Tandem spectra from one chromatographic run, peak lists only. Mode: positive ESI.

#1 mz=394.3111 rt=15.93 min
98.0914 : 8.3
105.0676 : 3.3
271.2070 : 2.7
291.1283 : 2.6
293.2024 : 1.9
347.1474 : 1.8
350.2858 : 2.4
361.1405 : 2.5
376.2415 : 2.8
394.3121 : 100.0

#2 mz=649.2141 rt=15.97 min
285.0031 : 6.1
303.0131 : 2.2
314.0586 : 3.2
314.2660 : 6.4
342.0582 : 8.0
343.0601 : 3.5
360.0782 : 3.1
430.1526 : 3.8
647.2003 : 3.8
649.2125 : 100.0

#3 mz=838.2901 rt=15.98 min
277.1268 : 75.4
302.2693 : 78.4
303.1056 : 49.1
304.1250 : 42.5
314.2611 : 100.0
356.0673 : 45.5
367.2339 : 53.3
372.1354 : 44.9
588.1692 : 44.9
629.1880 : 58.1

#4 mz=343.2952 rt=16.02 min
95.0788 : 67.2
109.0916 : 79.8
263.2127 : 63.9
285.1185 : 58.0
291.1863 : 100.0
298.0672 : 58.0
309.1802 : 59.7
327.2479 : 52.9
328.0966 : 64.7
341.1534 : 76.5

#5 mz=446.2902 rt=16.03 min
307.2434 : 5.9
325.2543 : 50.2
326.2492 : 11.8
335.2393 : 6.5
353.2443 : 26.3
354.2496 : 7.2
371.2583 : 82.0
372.2581 : 20.2
428.2753 : 13.1
446.2863 : 100.0

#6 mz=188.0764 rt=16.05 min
89.0326 : 36.8
102.0395 : 36.7
103.0476 : 16.0
115.0484 : 100.0
116.0472 : 33.7
117.0551 : 19.0
128.0516 : 8.5
130.0672 : 8.8
140.0533 : 12.8
160.0750 : 10.2

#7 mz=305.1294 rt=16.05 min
103.0503 : 10.1
115.0509 : 8.5
130.0635 : 100.0
131.0662 : 10.7
142.0642 : 11.3
143.0695 : 3.9

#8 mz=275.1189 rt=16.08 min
102.0409 : 6.2
103.0510 : 50.2
128.0501 : 4.4
130.0629 : 100.0
131.0658 : 14.5
255.0894 : 8.4
256.1005 : 19.5
257.1028 : 20.9
258.1122 : 6.2
260.0982 : 5.6

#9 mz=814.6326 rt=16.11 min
130.0534 : 45.5
305.1280 : 100.0
374.1741 : 43.4
511.2002 : 89.4
513.2786 : 53.4
706.5486 : 70.9
707.5355 : 66.7
779.6100 : 62.5
796.6003 : 66.7
797.6160 : 69.8

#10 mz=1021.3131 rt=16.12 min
644.1600 : 21.7
645.1685 : 6.7
646.1519 : 10.5
648.1730 : 6.8
657.1583 : 6.9
717.1902 : 100.0
718.1954 : 59.7
719.1809 : 77.5
720.1877 : 31.2
721.1869 : 35.4

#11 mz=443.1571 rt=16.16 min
115.0529 : 5.0
142.0660 : 11.0
268.0960 : 100.0
269.0984 : 14.6
270.1122 : 4.2
271.1216 : 4.5
330.1436 : 5.2
379.1089 : 7.5
397.1315 : 7.6
425.1211 : 5.5

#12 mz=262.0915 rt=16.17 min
97.0017 : 8.1
98.0001 : 6.5
99.0207 : 22.5
105.0569 : 7.7
110.0956 : 9.6
126.0336 : 62.3
130.0616 : 7.5
257.0927 : 8.3
260.1088 : 11.4
262.0922 : 100.0

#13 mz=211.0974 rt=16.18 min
98.0536 : 4.3
105.0651 : 4.7
114.0927 : 3.4
115.0510 : 100.0
116.0566 : 12.4
139.0515 : 4.3
140.0516 : 12.2
141.0613 : 6.2
142.0720 : 4.7
169.0588 : 5.7

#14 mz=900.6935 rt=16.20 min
305.1283 : 100.0
306.1301 : 40.6
383.3147 : 48.1
545.3953 : 41.6
598.3386 : 32.4
776.6160 : 72.9
847.6794 : 54.6
848.6507 : 51.9
884.6976 : 87.0
885.7126 : 34.6

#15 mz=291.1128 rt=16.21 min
107.0422 : 3.8
118.0688 : 4.8
129.0526 : 4.4
130.0672 : 22.0
217.0835 : 3.7
245.1120 : 11.2
257.1022 : 11.7
273.1022 : 21.5
274.1106 : 11.6
291.1101 : 100.0

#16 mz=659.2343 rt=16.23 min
329.1484 : 2.2
385.0991 : 2.6
387.1970 : 61.7
388.2009 : 12.3
389.2073 : 2.2
523.2117 : 8.9
524.2155 : 3.7
613.2574 : 2.2
630.2166 : 2.5
659.2324 : 100.0

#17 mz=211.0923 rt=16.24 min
113.0332 : 4.5
115.0519 : 100.0
116.0533 : 11.3
139.0548 : 4.2
140.0479 : 16.4
141.0551 : 5.1
142.0648 : 3.5
167.0651 : 3.4
169.0842 : 3.9
211.0899 : 4.9

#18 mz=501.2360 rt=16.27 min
263.1037 : 30.0
280.1109 : 36.8
281.1676 : 34.2
309.1822 : 35.3
310.0966 : 36.8
327.0660 : 30.0
370.1149 : 37.9
447.2114 : 31.6
486.1872 : 33.7
499.2271 : 100.0

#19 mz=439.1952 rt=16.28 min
280.1431 : 100.0
281.1468 : 18.3
296.1570 : 10.4
308.1381 : 30.0
309.1443 : 4.8
385.2386 : 4.2
387.2483 : 3.6
405.2608 : 6.2

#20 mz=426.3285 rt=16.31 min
105.0661 : 7.8
107.0831 : 4.8
119.0817 : 4.6
337.2527 : 4.5
355.2617 : 71.5
356.2651 : 15.4
373.2738 : 100.0
374.2756 : 21.9
380.3314 : 8.9
426.3347 : 26.0

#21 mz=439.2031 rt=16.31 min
280.1433 : 91.7
281.1468 : 11.1
296.1612 : 22.7
308.1362 : 24.8
341.2470 : 13.3
351.2374 : 8.2
369.2419 : 24.6
387.2452 : 28.2
405.2615 : 100.0
406.2617 : 25.6

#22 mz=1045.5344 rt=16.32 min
501.2325 : 15.9
502.2327 : 4.7
637.2496 : 100.0
638.2529 : 45.9
639.2543 : 10.0

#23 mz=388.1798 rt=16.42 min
256.1023 : 8.4
335.2387 : 16.6
353.2456 : 61.0
354.2433 : 16.6
355.2556 : 13.8
371.2546 : 91.4
372.1532 : 12.0
372.2601 : 22.5
373.2721 : 8.3
388.1802 : 100.0

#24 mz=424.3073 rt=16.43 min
105.0662 : 4.5
119.0816 : 4.9
335.2357 : 6.7
353.2469 : 25.9
354.2507 : 5.7
355.2621 : 13.6
371.2579 : 100.0
372.2608 : 26.6
373.2703 : 11.5
424.3050 : 7.9

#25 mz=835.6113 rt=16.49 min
355.2615 : 84.8
356.2655 : 100.0
357.2682 : 38.4
373.2702 : 38.2
374.2748 : 41.5
426.3204 : 62.5
427.3222 : 74.3
428.3256 : 29.6
818.5828 : 34.7
819.5847 : 36.0

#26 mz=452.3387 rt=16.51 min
280.1310 : 2.3
293.1973 : 2.6
329.2492 : 2.1
336.1909 : 1.9
337.1063 : 1.9
354.2505 : 2.1
371.2567 : 5.3
389.2596 : 2.5
450.3192 : 2.5
452.3384 : 100.0

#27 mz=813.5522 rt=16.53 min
353.2470 : 25.4
355.2633 : 100.0
356.2669 : 17.7
371.2582 : 83.5
372.2610 : 32.9
373.2735 : 99.2
374.2763 : 21.5
389.2691 : 17.2
797.5544 : 23.0
798.5574 : 10.5

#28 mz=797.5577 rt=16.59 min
353.2435 : 15.6
354.2563 : 10.1
355.2598 : 100.0
356.2637 : 41.3
371.2594 : 40.0
372.2577 : 26.8
373.2740 : 65.1
374.2689 : 20.6
389.2692 : 7.1
797.5540 : 11.2

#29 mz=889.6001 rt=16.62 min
353.2460 : 46.8
354.2518 : 58.2
355.2459 : 25.5
413.3018 : 27.9
445.3037 : 32.9
446.2971 : 46.1
481.3157 : 73.7
482.3163 : 100.0
483.3352 : 49.9
484.3569 : 54.8

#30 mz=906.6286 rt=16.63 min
353.2527 : 67.6
354.2449 : 85.9
446.3017 : 65.6
481.3135 : 80.1
482.3210 : 100.0
483.3239 : 58.2
498.3429 : 60.3
499.3533 : 66.8
500.3539 : 50.9
891.6133 : 53.5

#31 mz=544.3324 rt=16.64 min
120.0418 : 100.0
121.0459 : 4.9
138.0547 : 12.6
353.2464 : 8.8
354.2473 : 3.1
355.2620 : 25.1
356.2688 : 3.8
371.2552 : 37.5
372.2573 : 13.2
373.2690 : 12.6

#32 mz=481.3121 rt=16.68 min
105.0586 : 16.2
301.2140 : 34.3
335.2349 : 39.8
353.2463 : 100.0
354.2440 : 44.9
371.2629 : 27.5
427.2839 : 14.3
429.2968 : 27.3
445.2960 : 48.9
446.2853 : 25.6

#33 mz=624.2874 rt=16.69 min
331.1313 : 22.3
345.1500 : 100.0
349.1526 : 46.5
350.1403 : 14.8
355.2700 : 29.8
356.2467 : 16.5
417.1733 : 26.5
431.2069 : 29.8
435.1744 : 38.6
436.1920 : 28.1

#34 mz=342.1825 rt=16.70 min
103.0612 : 45.2
105.0625 : 100.0
124.0285 : 38.3
273.1876 : 53.9
289.1670 : 40.0
291.1923 : 38.3
293.0787 : 91.3
294.1156 : 39.1
294.2643 : 49.6
305.2232 : 90.4

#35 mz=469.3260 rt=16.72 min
105.0634 : 3.6
355.2632 : 100.0
356.2667 : 22.3
357.2650 : 3.6
373.2745 : 19.8
374.2762 : 7.3
399.2850 : 3.8
415.2878 : 12.7
416.2806 : 7.7

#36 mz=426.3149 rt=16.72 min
105.0670 : 9.1
119.0829 : 8.9
353.2466 : 24.8
354.2496 : 10.6
355.2620 : 74.4
356.2645 : 18.4
371.2573 : 100.0
372.2602 : 42.9
373.2707 : 34.5
424.3043 : 7.7

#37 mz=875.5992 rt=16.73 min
355.2620 : 62.1
356.2615 : 20.3
373.2721 : 10.8
399.2881 : 29.3
417.2987 : 14.8
453.3185 : 22.0
468.3339 : 14.1
469.3268 : 100.0
470.3357 : 55.6
471.3391 : 13.8

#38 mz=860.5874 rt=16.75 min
355.2561 : 31.0
356.2590 : 18.3
452.3210 : 16.3
453.3278 : 37.7
454.3464 : 100.0
455.2131 : 14.4
455.3510 : 34.8
456.2632 : 45.8
457.2494 : 14.3
469.3309 : 14.0

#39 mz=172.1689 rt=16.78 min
91.0454 : 32.5
103.0478 : 42.0
116.0964 : 100.0
117.0838 : 17.8
118.0518 : 22.3
126.0524 : 21.7
130.1608 : 26.1
146.0088 : 7.6

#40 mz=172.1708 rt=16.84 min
113.0290 : 71.3
115.9915 : 8.1
116.1043 : 100.0
126.0329 : 38.2
130.0492 : 9.6
130.1527 : 43.4
148.0513 : 12.5
155.0505 : 9.6

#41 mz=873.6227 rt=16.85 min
372.2588 : 18.0
414.3007 : 69.6
415.2979 : 30.2
424.3032 : 16.8
425.3058 : 19.8
432.3068 : 36.1
450.3242 : 100.0
451.3206 : 43.8
467.3469 : 25.4
468.3493 : 20.1

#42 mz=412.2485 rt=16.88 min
108.0881 : 18.6
117.0649 : 15.4
347.1909 : 18.6
350.1581 : 16.6
355.0872 : 18.6
376.2158 : 75.4
377.2267 : 39.3
394.2310 : 100.0
395.2369 : 24.8
410.2511 : 20.6

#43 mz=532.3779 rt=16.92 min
98.0903 : 7.6
380.3294 : 46.1
381.3326 : 12.2
530.3120 : 1.6
532.3768 : 100.0

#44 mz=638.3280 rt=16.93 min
345.1528 : 100.0
346.1568 : 18.4
363.1661 : 27.7
431.1929 : 51.8
432.1882 : 18.2
449.1953 : 24.3
517.2298 : 20.1
535.2347 : 26.0
635.3627 : 13.2
636.3379 : 22.3

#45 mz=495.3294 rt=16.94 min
257.1107 : 28.0
303.1147 : 100.0
304.1200 : 16.1
335.2413 : 21.1
353.2517 : 13.5
361.1202 : 51.8
362.1280 : 14.2
443.3171 : 27.2
459.3090 : 55.1
460.3086 : 13.5

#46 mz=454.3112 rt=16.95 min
105.0707 : 8.1
337.2555 : 8.8
353.2591 : 6.6
355.2624 : 100.0
356.2645 : 37.9
371.2575 : 75.8
372.2626 : 23.3
373.2698 : 44.9
374.2775 : 6.1
452.2875 : 7.9

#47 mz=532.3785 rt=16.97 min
98.0907 : 9.5
355.2649 : 1.7
380.3304 : 51.4
381.3323 : 15.0
382.3371 : 2.3
532.3774 : 100.0

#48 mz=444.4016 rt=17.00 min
314.1380 : 10.0
353.2332 : 14.6
382.3450 : 25.9
408.3739 : 33.5
409.3815 : 9.0
426.3920 : 47.1
427.3866 : 8.8
428.2678 : 10.8
442.3627 : 56.2
444.4016 : 100.0

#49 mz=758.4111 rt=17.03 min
348.1924 : 9.0
351.1968 : 6.4
387.3159 : 8.6
509.4334 : 9.6
527.4514 : 7.0
722.3890 : 8.7
740.3941 : 17.6
741.4174 : 10.7
756.3969 : 22.9
758.4114 : 100.0

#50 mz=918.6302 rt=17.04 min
355.2695 : 97.7
356.2753 : 85.7
357.2847 : 60.0
373.2639 : 79.4
374.2820 : 92.0
443.3239 : 57.7
468.3428 : 93.2
469.3235 : 100.0
470.3749 : 80.0
514.3722 : 57.1

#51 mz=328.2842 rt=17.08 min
268.2619 : 85.0
269.2636 : 19.0
328.2844 : 100.0

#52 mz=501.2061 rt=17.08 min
356.1189 : 4.0
358.1296 : 8.6
359.1397 : 4.4
370.1250 : 3.5
372.1437 : 3.6
382.1269 : 7.8
383.1308 : 5.2
384.1481 : 12.6
486.1783 : 5.3
501.2060 : 100.0

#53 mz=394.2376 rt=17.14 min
91.0500 : 34.7
326.0868 : 27.4
338.0908 : 38.6
347.1079 : 28.6
348.1824 : 28.2
362.1491 : 25.5
374.2618 : 30.9
376.2218 : 69.9
378.2049 : 27.8
394.2338 : 100.0

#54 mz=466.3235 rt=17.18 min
337.2525 : 9.9
353.2435 : 25.8
355.2614 : 11.5
371.2571 : 100.0
372.2594 : 24.1
397.3051 : 12.3
412.2838 : 96.4
413.2847 : 25.4
430.2943 : 90.3
431.3002 : 24.8

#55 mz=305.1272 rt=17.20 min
94.0277 : 7.0
103.0462 : 31.3
105.0562 : 7.4
115.0460 : 6.1
124.0344 : 14.1
128.0695 : 4.3
130.0615 : 100.0
131.0653 : 14.9
288.1718 : 4.7
289.1855 : 5.9

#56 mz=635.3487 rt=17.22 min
307.1848 : 0.7
333.1974 : 0.7
348.1226 : 0.6
350.0922 : 0.7
519.2635 : 1.5
522.2319 : 0.9
632.3544 : 0.7
633.3566 : 0.7
633.4944 : 1.3
635.3456 : 100.0

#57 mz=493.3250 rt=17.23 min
105.0657 : 13.6
298.1346 : 9.1
302.1470 : 7.4
321.2433 : 6.5
335.2274 : 20.0
339.2639 : 15.0
414.2993 : 100.0
415.3090 : 34.3
441.2950 : 9.1
459.2993 : 6.5

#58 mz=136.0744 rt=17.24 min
91.0480 : 29.4
92.0365 : 12.8
120.0424 : 100.0

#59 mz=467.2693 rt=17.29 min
335.2365 : 9.4
337.2396 : 8.8
353.2458 : 22.6
355.2558 : 10.3
371.2584 : 100.0
372.2604 : 40.0
412.2833 : 35.8
430.2908 : 52.6
431.2942 : 18.2
467.2750 : 52.2

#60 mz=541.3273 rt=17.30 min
120.0362 : 52.6
135.0431 : 57.3
315.1831 : 66.0
353.2399 : 94.0
355.2644 : 68.5
368.1871 : 78.9
372.2676 : 53.5
506.2722 : 100.0
538.3876 : 70.7
539.3802 : 62.9

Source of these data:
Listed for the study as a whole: Salinispora, Pseudomonas stutzeri, Pseudomonas plecoglossicida, Bacillus velezensis
Instrument: micrOTOF-Q II
Preparation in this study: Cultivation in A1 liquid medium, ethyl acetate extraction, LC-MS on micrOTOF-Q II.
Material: culture extract
Medium: A1 liquid medium
Extract: ethyl acetate
Data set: Dataset Creation from GNPS Molcular Networking - LOTE03
